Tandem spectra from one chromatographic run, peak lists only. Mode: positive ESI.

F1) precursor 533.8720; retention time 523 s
# peak_mz;norm. int.
533.8705;100
309.2907;28
295.2737;20
177.1189;10
133.0904;10
89.0625;5
310.3013;4

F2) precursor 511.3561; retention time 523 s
# peak_mz;norm. int.
511.3565;100
133.0900;6
177.1178;5
508.6010;4
89.0635;3
309.2898;3
377.2293;3
481.2834;3
85.1038;2
144.0805;2

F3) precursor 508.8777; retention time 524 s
# peak_mz;norm. int.
133.0911;100
89.0629;73
177.1210;51
377.2330;47
295.2759;45
333.2025;29
144.0817;26
279.0504;22
481.2865;21

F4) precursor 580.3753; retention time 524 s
# peak_mz;norm. int.
580.3746;100
309.2903;58
295.2742;17
310.2956;17
133.0902;4
296.2768;4
89.0623;3
177.1188;3
305.1689;2
95.0900;2

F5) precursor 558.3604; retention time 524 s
# peak_mz;norm. int.
558.3600;100
555.4096;82
556.4130;34
309.2920;29
310.2947;5
135.1210;2

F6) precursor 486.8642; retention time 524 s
# peak_mz;norm. int.
133.0911;100
89.0647;79
177.1177;61
333.1998;58
295.2727;45
377.2287;41
481.2788;37
365.1150;36
166.0933;33
144.0838;33

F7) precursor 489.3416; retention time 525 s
# peak_mz;norm. int.
489.3402;100
295.2720;11
89.0627;6
333.1970;5
177.1225;4
133.0867;4
144.0818;4
309.2935;4
377.2301;3
221.1494;3

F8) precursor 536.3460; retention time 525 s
# peak_mz;norm. int.
536.3456;100
309.2904;29
310.2947;7
295.2740;4
533.3403;2
365.1195;2
296.2785;2
109.1044;2
95.0893;1
133.0885;1

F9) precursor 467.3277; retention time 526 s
# peak_mz;norm. int.
467.3274;100
144.0830;9
133.0920;8
464.3217;6
377.2310;5
89.0636;5
464.8203;4
177.1190;4
83.0881;3
421.2608;3

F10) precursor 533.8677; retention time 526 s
# peak_mz;norm. int.
309.2898;100
310.2966;21
365.1212;14
133.0908;7
87.0505;4

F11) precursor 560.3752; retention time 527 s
# peak_mz;norm. int.
560.3756;100
309.2901;33
310.2943;8
133.0909;2
135.1196;2
144.0816;2
89.0615;2
558.3659;1
177.1199;1
557.3796;1

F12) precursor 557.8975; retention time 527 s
# peak_mz;norm. int.
309.2913;100
310.2949;23
133.0898;6
177.1179;5
555.4100;5
265.2643;5
393.2282;4
89.0637;4
166.0942;4
135.1227;4

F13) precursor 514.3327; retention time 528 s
# peak_mz;norm. int.
309.2914;100
455.3498;28
514.3334;18
310.2959;17
133.0914;9
89.0636;8
456.3549;6
135.1205;6
121.1055;6
177.1193;5

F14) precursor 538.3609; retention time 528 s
# peak_mz;norm. int.
538.3618;100
309.2901;37
310.2955;10
393.2238;2
95.0864;2
133.0901;2
349.2013;2
135.1212;2
144.0817;2
195.0966;2

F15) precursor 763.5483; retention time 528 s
# peak_mz;norm. int.
763.5491;100
184.0801;61
185.0838;4
283.2734;3
760.6135;3
284.2770;3
761.6210;2
285.2789;2
125.0016;1

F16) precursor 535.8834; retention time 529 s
# peak_mz;norm. int.
309.2907;100
310.2953;31
133.0896;13
89.0638;7
144.0821;6
195.0959;5
265.2703;4
349.2000;4
83.0868;4
393.2254;4

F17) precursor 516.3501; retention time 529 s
# peak_mz;norm. int.
516.3474;100
309.2904;34
310.2959;8
135.1225;2
89.0636;2
121.1052;2
311.2971;2
265.2639;2
177.1154;1
144.0786;1

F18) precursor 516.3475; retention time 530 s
# peak_mz;norm. int.
516.3475;100
309.2893;40
310.2933;10
144.0838;2
393.2236;2
109.1035;2
514.3321;2
311.2966;2
135.1258;2

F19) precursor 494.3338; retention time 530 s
# peak_mz;norm. int.
494.3324;100
309.2901;32
310.2910;7
265.2655;2
491.8262;2
491.3279;2
311.2982;2
133.0917;2
393.2283;2
109.1053;2

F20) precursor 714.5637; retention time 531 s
# peak_mz;norm. int.
283.2743;100
284.2775;21
133.0907;8
89.0637;4
177.1184;4
714.5624;3

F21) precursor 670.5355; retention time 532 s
# peak_mz;norm. int.
283.2734;100
284.2770;19
133.0898;7
89.0623;4
670.5383;3
177.1181;3

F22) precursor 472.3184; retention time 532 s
# peak_mz;norm. int.
472.3189;100
309.2899;56
469.3058;15
240.1230;7
310.2962;6
196.0938;6
121.1064;6
469.8145;6
174.0785;5

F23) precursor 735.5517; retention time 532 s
# peak_mz;norm. int.
184.0800;100
735.5527;47
732.5258;7
185.0833;6
365.1201;6
125.0035;4
309.2915;3
733.5302;2

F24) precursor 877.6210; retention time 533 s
# peak_mz;norm. int.
877.6211;100
309.2906;6
310.2940;5
311.2972;1
133.0906;1
874.6694;1
873.6677;1

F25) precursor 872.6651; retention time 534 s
# peak_mz;norm. int.
309.2907;100
310.2939;21
872.6658;12
133.0906;11
177.1183;5
89.0627;3
353.3187;3
855.6367;3
311.2959;3
335.3069;2

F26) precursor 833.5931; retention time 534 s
# peak_mz;norm. int.
833.5927;100
309.2905;4
310.2942;4
311.2970;1
830.6460;1

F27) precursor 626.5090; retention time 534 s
# peak_mz;norm. int.
283.2739;100
623.0566;78
184.0804;26
624.0591;24
284.2767;15
541.0280;11
185.0828;8
133.0904;7
89.0636;4
479.0088;4

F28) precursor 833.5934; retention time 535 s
# peak_mz;norm. int.
833.5932;100
309.2909;5
310.2943;5
311.2969;1
133.0899;1

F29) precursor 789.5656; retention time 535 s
# peak_mz;norm. int.
789.5654;100
310.2943;4
184.0799;4
309.2908;4
311.2967;1

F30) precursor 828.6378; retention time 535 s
# peak_mz;norm. int.
309.2905;100
310.2946;21
133.0906;9
828.6395;8
177.1186;5
89.0629;3
353.3187;3
811.6093;3
311.2975;3

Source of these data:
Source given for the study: food metagenome
Mass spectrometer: maXis
Food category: food_source_plant
Material: Infant_formula_NFS
Extract: ethanol-water (9:1)
Setting: liquid
Method: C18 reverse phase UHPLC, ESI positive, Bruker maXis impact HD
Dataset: GFOP - Food - Beverage - Data set 1
